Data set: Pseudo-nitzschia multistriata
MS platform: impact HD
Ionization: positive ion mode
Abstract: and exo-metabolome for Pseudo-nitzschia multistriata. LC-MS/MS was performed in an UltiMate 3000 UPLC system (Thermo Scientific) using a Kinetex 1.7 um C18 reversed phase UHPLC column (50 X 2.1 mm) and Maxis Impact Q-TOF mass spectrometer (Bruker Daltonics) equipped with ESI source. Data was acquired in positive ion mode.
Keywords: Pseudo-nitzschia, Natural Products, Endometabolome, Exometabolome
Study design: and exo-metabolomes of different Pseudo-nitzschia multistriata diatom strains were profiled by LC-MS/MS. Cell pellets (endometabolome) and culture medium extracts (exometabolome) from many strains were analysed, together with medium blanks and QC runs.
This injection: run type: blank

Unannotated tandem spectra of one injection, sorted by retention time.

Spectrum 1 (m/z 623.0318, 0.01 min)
mass: 393.960,413.968,415.963,455.980,475.988,477.983,540.003,541.007,558.015,623.032
norm. int.: 162,115,104,154,170,334,853,102,277,999

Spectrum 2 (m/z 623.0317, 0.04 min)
mass: 393.961,413.967,415.964,455.981,475.987,477.984,540.003,541.005,558.014,623.032
norm. int.: 175,110,105,160,191,329,882,107,289,999

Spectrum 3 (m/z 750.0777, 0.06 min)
mass: 127.035,129.016,622.022,644.008
norm. int.: 105,999,98,126

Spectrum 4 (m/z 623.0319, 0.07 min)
mass: 393.962,413.968,415.964,455.981,475.988,477.984,540.003,541.004,558.014,623.032
norm. int.: 181,117,121,149,178,327,926,100,280,999

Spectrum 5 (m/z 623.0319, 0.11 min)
mass: 393.961,413.968,415.963,455.981,475.988,477.983,540.003,541.007,558.015,623.032
norm. int.: 178,111,108,167,166,306,870,105,285,999

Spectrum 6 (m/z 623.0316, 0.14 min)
mass: 393.960,413.968,415.964,455.980,475.988,477.984,540.003,541.006,558.014,623.032
norm. int.: 194,122,114,160,180,330,868,106,296,999

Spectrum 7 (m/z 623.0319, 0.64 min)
mass: 393.961,413.968,415.964,455.981,475.987,477.983,540.004,541.007,558.015,623.032
norm. int.: 184,130,110,170,203,320,866,93,276,999

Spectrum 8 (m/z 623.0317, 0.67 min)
mass: 393.960,413.967,415.964,455.981,475.988,477.984,540.003,541.005,558.014,623.032
norm. int.: 187,115,109,165,217,328,888,110,296,999

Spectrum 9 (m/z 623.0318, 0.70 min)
mass: 393.960,413.967,415.964,455.980,475.988,477.983,540.003,541.006,558.013,623.032
norm. int.: 163,109,113,168,209,335,863,103,305,999

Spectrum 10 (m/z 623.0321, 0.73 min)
mass: 393.961,413.969,415.964,455.981,475.988,477.984,540.003,541.007,558.014,623.032
norm. int.: 185,130,106,162,194,329,869,108,279,999

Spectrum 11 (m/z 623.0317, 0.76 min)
mass: 393.960,413.968,415.964,455.981,475.988,477.983,540.003,541.006,558.014,623.031
norm. int.: 196,118,126,161,195,330,890,110,307,999

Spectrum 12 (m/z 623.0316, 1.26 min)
mass: 331.941,393.960,413.968,415.963,455.980,475.987,477.983,540.003,558.015,623.032
norm. int.: 95,186,127,120,153,218,334,921,279,999

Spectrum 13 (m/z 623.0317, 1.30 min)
mass: 393.962,413.968,415.964,455.980,475.989,477.984,540.003,541.004,558.015,623.032
norm. int.: 165,132,132,144,184,337,855,106,277,999

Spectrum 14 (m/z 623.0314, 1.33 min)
mass: 393.961,413.970,415.963,455.981,475.988,477.983,540.003,541.006,558.014,623.032
norm. int.: 171,108,104,164,174,314,873,97,285,999

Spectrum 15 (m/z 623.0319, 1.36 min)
mass: 331.940,393.960,413.968,415.964,455.981,475.988,477.984,540.003,558.015,623.032
norm. int.: 102,174,110,110,162,187,323,847,282,999

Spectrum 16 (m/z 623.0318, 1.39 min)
mass: 393.960,413.969,415.964,455.981,475.987,477.983,540.003,541.005,558.014,623.032
norm. int.: 188,123,117,177,193,363,911,105,327,999

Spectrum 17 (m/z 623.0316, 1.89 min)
mass: 393.960,413.968,415.965,455.979,475.987,477.983,540.003,541.007,558.014,623.032
norm. int.: 176,120,114,162,187,301,876,103,276,999

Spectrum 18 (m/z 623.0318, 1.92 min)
mass: 393.961,413.968,415.963,455.981,475.988,477.984,540.003,541.004,558.014,623.032
norm. int.: 162,113,105,166,195,339,909,107,318,999

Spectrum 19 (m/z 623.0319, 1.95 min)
mass: 393.961,413.967,415.964,455.981,475.987,477.983,540.003,541.007,558.014,623.032
norm. int.: 201,110,113,166,204,328,854,106,328,999

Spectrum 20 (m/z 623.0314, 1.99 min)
mass: 393.962,413.967,415.964,455.981,475.988,477.983,540.003,541.007,558.014,623.032
norm. int.: 168,108,111,148,173,304,830,105,298,999

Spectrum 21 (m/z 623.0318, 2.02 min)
mass: 393.961,413.968,415.963,455.980,475.988,477.984,540.003,541.005,558.014,623.032
norm. int.: 193,119,115,169,188,321,888,104,314,999

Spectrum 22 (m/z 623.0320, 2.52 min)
mass: 331.940,393.960,413.968,415.965,455.981,475.988,477.984,540.002,558.014,623.031
norm. int.: 107,187,119,124,177,198,369,896,309,999

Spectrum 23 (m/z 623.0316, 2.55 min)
mass: 393.961,413.969,415.963,455.980,475.987,477.983,540.002,541.005,558.013,623.032
norm. int.: 179,130,108,147,174,315,837,98,309,999

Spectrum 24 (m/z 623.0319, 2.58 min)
mass: 393.960,413.968,415.963,455.981,475.988,477.983,540.003,541.005,558.015,623.031
norm. int.: 194,134,110,165,228,344,910,105,317,999

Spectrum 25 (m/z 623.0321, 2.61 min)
mass: 393.961,413.967,415.963,455.980,475.987,477.983,540.003,541.005,558.014,623.032
norm. int.: 197,127,136,160,203,337,866,105,280,999

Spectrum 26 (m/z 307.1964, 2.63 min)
mass: 115.038,119.046,136.972,137.059,152.971,154.987,170.984,171.985,172.980,180.983
norm. int.: 59,76,105,57,164,281,999,57,75,119

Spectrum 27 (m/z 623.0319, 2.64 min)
mass: 393.961,413.968,415.964,455.980,475.988,477.983,540.003,541.006,558.015,623.032
norm. int.: 169,110,131,168,206,333,896,107,304,999

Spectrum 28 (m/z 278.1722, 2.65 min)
mass: 91.010,105.029,117.031,155.054,179.057,191.058,205.076,218.085,233.110,278.173
norm. int.: 453,528,729,429,390,999,594,619,831,390

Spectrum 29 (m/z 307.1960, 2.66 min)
mass: 120.976,133.066,136.974,152.970,154.987,155.989,170.984,171.983,172.982,196.979
norm. int.: 73,81,175,124,253,64,999,102,76,66

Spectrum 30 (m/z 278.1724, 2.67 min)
mass: 91.011,105.029,117.031,155.053,179.057,191.058,205.076,218.085,233.109,278.172
norm. int.: 535,538,620,446,348,999,552,702,680,332

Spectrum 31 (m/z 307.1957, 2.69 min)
mass: 120.975,136.973,152.972,154.987,155.988,170.983,171.985,172.979,182.976,223.095
norm. int.: 78,122,89,277,43,999,157,110,42,38

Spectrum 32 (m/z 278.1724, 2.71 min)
mass: 91.011,105.029,117.031,155.053,179.056,191.058,205.075,218.085,233.110,278.172
norm. int.: 452,531,640,379,367,999,564,674,839,360

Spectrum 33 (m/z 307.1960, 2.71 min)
mass: 120.975,152.969,154.987,170.985,171.985,172.974,188.997,196.979,239.090,291.141
norm. int.: 94,83,410,999,119,64,65,62,67,71

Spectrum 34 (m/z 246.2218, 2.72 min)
mass: 70.018,88.032,102.048,106.046,174.971,184.179,202.189,228.211,229.217,246.222
norm. int.: 41,124,78,103,51,35,48,208,32,999

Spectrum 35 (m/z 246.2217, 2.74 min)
mass: 70.017,88.032,102.051,106.047,169.055,172.975,174.979,192.987,228.208,246.222
norm. int.: 52,192,84,111,32,35,30,33,257,999

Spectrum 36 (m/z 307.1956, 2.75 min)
mass: 97.022,120.976,136.974,152.971,154.987,156.967,170.984,171.985,172.982,180.982
norm. int.: 63,69,98,92,417,76,999,111,92,68

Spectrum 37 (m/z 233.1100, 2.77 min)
mass: 91.011,117.031,178.050,191.059,203.059,204.068,205.074,217.076,218.085,233.109
norm. int.: 440,307,322,519,999,509,410,356,747,490

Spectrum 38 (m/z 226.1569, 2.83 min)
mass: 81.024,91.011,95.043,107.045,121.063,123.041,125.059,153.059,209.128,210.133
norm. int.: 136,144,177,198,135,350,273,588,999,203

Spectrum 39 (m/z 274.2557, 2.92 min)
mass: 70.016,88.031,102.050,106.045,123.043,212.213,230.224,256.244,257.247,274.256
norm. int.: 43,116,47,101,8,12,35,193,21,999

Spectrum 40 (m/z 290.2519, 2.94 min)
mass: 83.040,88.032,109.063,121.064,149.099,170.985,242.227,243.231,288.274,290.249
norm. int.: 130,162,118,124,258,193,999,200,150,280

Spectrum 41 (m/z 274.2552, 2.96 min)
mass: 88.031,100.034,107.044,109.060,155.054,171.107,254.228,256.242,272.242,274.256
norm. int.: 157,113,82,73,81,132,233,175,103,999

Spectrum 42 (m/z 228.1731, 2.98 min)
mass: 67.005,79.009,81.024,83.040,91.010,93.027,95.043,96.048,109.061,123.042
norm. int.: 247,138,843,314,142,247,999,121,457,130

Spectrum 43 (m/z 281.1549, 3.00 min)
mass: 109.025,123.044,133.066,137.062,148.991,201.019,219.033,220.036,246.989,279.075
norm. int.: 114,74,64,61,77,345,999,139,82,419

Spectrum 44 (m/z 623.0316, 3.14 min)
mass: 331.939,393.960,413.969,415.964,455.980,475.989,477.984,540.003,558.014,623.032
norm. int.: 106,165,111,115,176,205,341,888,284,999

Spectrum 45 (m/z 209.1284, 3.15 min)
mass: 83.004,107.046,139.038,151.042,163.083,179.077,193.094,194.102,195.112,209.130
norm. int.: 97,125,85,252,95,505,426,504,86,999

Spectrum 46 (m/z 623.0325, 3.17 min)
mass: 393.960,413.967,415.965,455.981,475.989,477.983,540.003,541.007,558.014,623.032
norm. int.: 171,135,121,161,164,330,854,97,270,999

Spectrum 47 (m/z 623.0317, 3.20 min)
mass: 393.961,413.968,415.962,455.982,475.988,477.984,540.003,541.008,558.015,623.032
norm. int.: 189,133,111,172,187,327,871,122,275,999

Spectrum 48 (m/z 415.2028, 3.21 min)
mass: 91.011,107.045,119.047,120.050,135.045
norm. int.: 44,100,999,94,206

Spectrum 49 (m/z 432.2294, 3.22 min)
mass: 107.044,111.005,119.048,120.052,129.019,133.028,135.045,136.046,217.059,413.270
norm. int.: 225,59,999,131,51,38,570,64,36,47

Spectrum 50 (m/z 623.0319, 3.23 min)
mass: 393.960,413.970,415.964,455.981,475.988,477.983,540.004,541.007,558.015,623.032
norm. int.: 179,126,118,135,199,317,865,106,301,999

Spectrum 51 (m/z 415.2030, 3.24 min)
mass: 91.012,95.043,107.044,111.003,119.047,120.051,129.019,135.046,243.048,413.277
norm. int.: 50,50,143,60,999,229,40,229,40,198

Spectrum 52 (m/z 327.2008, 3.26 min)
mass: 81.025,98.942,107.009,111.040,119.045,123.045,149.097,170.985,325.223,327.200
norm. int.: 87,259,59,64,77,58,60,118,84,999

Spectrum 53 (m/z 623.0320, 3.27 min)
mass: 393.962,413.967,415.964,455.981,475.989,477.984,540.002,541.007,558.014,623.032
norm. int.: 163,94,103,163,164,294,843,81,270,999

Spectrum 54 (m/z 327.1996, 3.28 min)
mass: 95.044,107.045,121.065,135.085,137.062,140.051,170.987,175.121,231.186,327.199
norm. int.: 78,60,74,52,52,60,203,60,54,999

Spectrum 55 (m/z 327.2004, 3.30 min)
mass: 94.973,97.059,98.942,119.048,121.062,147.083,161.097,170.985,310.291,327.201
norm. int.: 164,85,93,109,82,83,90,158,96,999

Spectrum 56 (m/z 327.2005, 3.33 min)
mass: 83.040,94.975,95.044,109.023,135.081,137.059,170.981,209.128,325.221,327.201
norm. int.: 66,145,68,81,83,107,134,76,116,999

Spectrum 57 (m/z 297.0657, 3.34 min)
mass: 225.020,226.999,265.000,266.980,267.981,268.978,281.033,283.013,284.013,285.007
norm. int.: 400,95,88,676,157,82,115,999,246,152

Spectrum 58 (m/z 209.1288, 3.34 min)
mass: 124.049,137.024,151.079,178.070,179.079,180.078,193.095,194.103,195.106,209.128
norm. int.: 66,101,51,82,389,99,368,353,53,999

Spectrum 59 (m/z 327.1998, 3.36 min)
mass: 81.023,93.024,94.974,98.944,137.063,139.040,170.983,184.179,186.193,327.198
norm. int.: 170,113,121,166,133,134,261,145,999,440

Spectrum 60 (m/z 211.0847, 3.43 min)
mass: 91.009,98.942,116.932,116.956,150.033,170.982,186.900,194.103,209.130
norm. int.: 84,999,64,154,57,62,52,79,157
